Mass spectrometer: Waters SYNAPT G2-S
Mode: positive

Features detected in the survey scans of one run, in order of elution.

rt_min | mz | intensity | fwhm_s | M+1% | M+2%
7.24 | 201.123 | 1.2e3 | 26 | - | -
7.24 | 279.134 | 7.5e2 | 15 | - | -
7.24 | 348.069 | 6.8e2 | 9 | - | -
7.24 | 147.044 | 6.8e2 | 9 | - | -
7.24 | 167.034 | 6.5e2 | 19 | - | -
7.24 | 244.118 | 5.4e2 | 8 | - | -
7.24 | 137.060 | 4.5e2 | 19 | - | -
7.26 | 197.080 | 6.8e2 | 7 | - | -
7.26 | 262.103 | 5.4e2 | 7 | - | -
7.26 | 214.081 | 4.6e2 | 5 | - | -
7.26 | 627.313 | 4.5e2 | 9 | - | -
7.29 | 317.161 | 1.8e3 | 18 | - | -
7.29 | 360.149 | 1.7e3 | 18 | - | -
7.29 | 377.145 | 1.0e3 | 8 | - | -
7.29 | 239.138 | 7.3e2 | 7 | - | -
7.29 | 175.144 | 6.0e2 | 9 | - | -
7.29 | 209.081 | 4.6e2 | 7 | - | -
7.31 | 302.087 | 1.5e3 | 7 | - | -
7.31 | 324.128 | 9.8e2 | 16 | - | -
7.31 | 167.070 | 6.9e2 | 10 | - | -
7.31 | 177.054 | 5.6e2 | 7 | - | -
7.31 | 184.027 | 5.1e2 | 7 | - | -
7.31 | 226.125 | 4.9e2 | 9 | - | -
7.31 | 289.090 | 4.8e2 | 8 | - | -
7.31 | 438.161 | 4.4e2 | 6 | - | -
7.32 | 305.090 | 1.4e3 | 8 | - | -
7.32 | 289.115 | 1.3e3 | 8 | 16 | -
7.32 | 524.235 | 1.2e3 | 7 | 30 | -
7.32 | 227.091 | 1.1e3 | 7 | - | -
7.32 | 342.138 | 1.1e3 | 16 | 21 | -
7.32 | 138.022 | 8.1e2 | 13 | - | -
7.32 | 236.059 | 7.8e2 | 7 | - | -
7.32 | 267.547 | 5.0e2 | 15 | - | -
7.32 | 438.195 | 4.5e2 | 26 | - | -
7.34 | 533.259 | 2.2e3 | 5 | 28 | -
7.34 | 184.073 | 2.1e3 | 11 | - | -
7.34 | 296.066 | 2.0e3 | 8 | - | -
7.34 | 280.092 | 1.4e3 | 20 | - | -
7.34 | 254.070 | 1.1e3 | 7 | - | -
7.34 | 221.019 | 5.5e2 | 8 | - | -
7.34 | 267.525 | 5.4e2 | 8 | - | -
7.34 | 162.076 | 5.0e2 | 23 | - | -
7.36 | 267.672 | 8.2e2 | 21 | - | -
7.36 | 267.622 | 8.0e2 | 14 | - | -
7.36 | 426.198 | 6.3e2 | 6 | - | -
7.36 | 235.056 | 4.5e2 | 23 | - | -
7.36 | 324.106 | 4.4e2 | 7 | - | -
7.38 | 127.039 | 1.4e3 | 17 | - | -
7.38 | 738.379 | 6.4e2 | 8 | - | -
7.39 | 292.102 | 1.3e3 | 9 | - | -
7.39 | 121.028 | 6.5e2 | 16 | - | -
7.39 | 442.097 | 6.1e2 | 7 | - | -
7.39 | 267.687 | 5.7e2 | 12 | - | -
7.39 | 314.160 | 5.7e2 | 32 | - | -
7.39 | 179.034 | 4.7e2 | 7 | - | -
7.41 | 330.191 | 1.3e3 | 5 | - | -
7.41 | 171.112 | 1.0e3 | 7 | - | -
7.41 | 197.044 | 7.1e2 | 8 | - | -
7.41 | 153.102 | 5.9e2 | 5 | - | -
7.41 | 147.113 | 5.8e2 | 7 | - | -
7.43 | 331.161 | 1.0e3 | 6 | - | -
7.43 | 408.150 | 8.2e2 | 6 | - | -
7.43 | 168.029 | 7.7e2 | 6 | - | -
7.43 | 259.099 | 5.4e2 | 5 | - | -
7.43 | 267.111 | 4.8e2 | 15 | - | -
7.44 | 393.168 | 1.9e3 | 5 | 26 | -
7.44 | 267.656 | 8.1e2 | 20 | - | -
7.44 | 357.213 | 7.3e2 | 18 | 26 | -
7.44 | 297.113 | 6.5e2 | 10 | - | -
7.44 | 298.022 | 4.7e2 | 5 | - | -
7.46 | 626.313 | 1.4e3 | 6 | 26 | -
7.46 | 377.145 | 9.9e2 | 6 | - | -
7.46 | 234.096 | 8.2e2 | 5 | - | -
7.46 | 166.122 | 6.1e2 | 4 | - | -
7.46 | 267.587 | 5.5e2 | 5 | - | -
7.46 | 267.735 | 5.0e2 | 8 | - | -
7.48 | 267.640 | 8.1e2 | 11 | - | -
7.48 | 596.303 | 8.1e2 | 23 | - | -
7.48 | 164.107 | 7.9e2 | 9 | - | -
7.48 | 267.715 | 7.6e2 | 8 | - | -
7.48 | 208.027 | 7.0e2 | 6 | - | -
7.48 | 267.390 | 6.5e2 | 5 | - | -
7.48 | 134.096 | 6.5e2 | 4 | - | -
7.48 | 190.017 | 6.5e2 | 5 | - | -
7.48 | 267.245 | 6.4e2 | 8 | - | -
7.48 | 239.140 | 6.2e2 | 8 | - | -
7.48 | 314.122 | 4.4e2 | 6 | - | -
7.50 | 249.123 | 2.3e3 | 9 | 14 | -
7.50 | 267.634 | 8.3e2 | 17 | - | -
7.50 | 267.707 | 8.1e2 | 11 | - | -
7.50 | 267.577 | 6.7e2 | 8 | - | -
7.50 | 267.721 | 6.6e2 | 16 | - | -
7.50 | 451.121 | 6.5e2 | 7 | - | -
7.50 | 196.060 | 5.3e2 | 21 | - | -
7.50 | 297.108 | 5.1e2 | 8 | - | -
7.51 | 154.086 | 1.7e3 | 19 | - | -
7.51 | 533.260 | 1.7e3 | 5 | - | -
7.51 | 179.118 | 1.2e3 | 19 | - | -
7.51 | 305.089 | 8.9e2 | 7 | - | -
7.51 | 180.102 | 8.8e2 | 19 | 21 | -
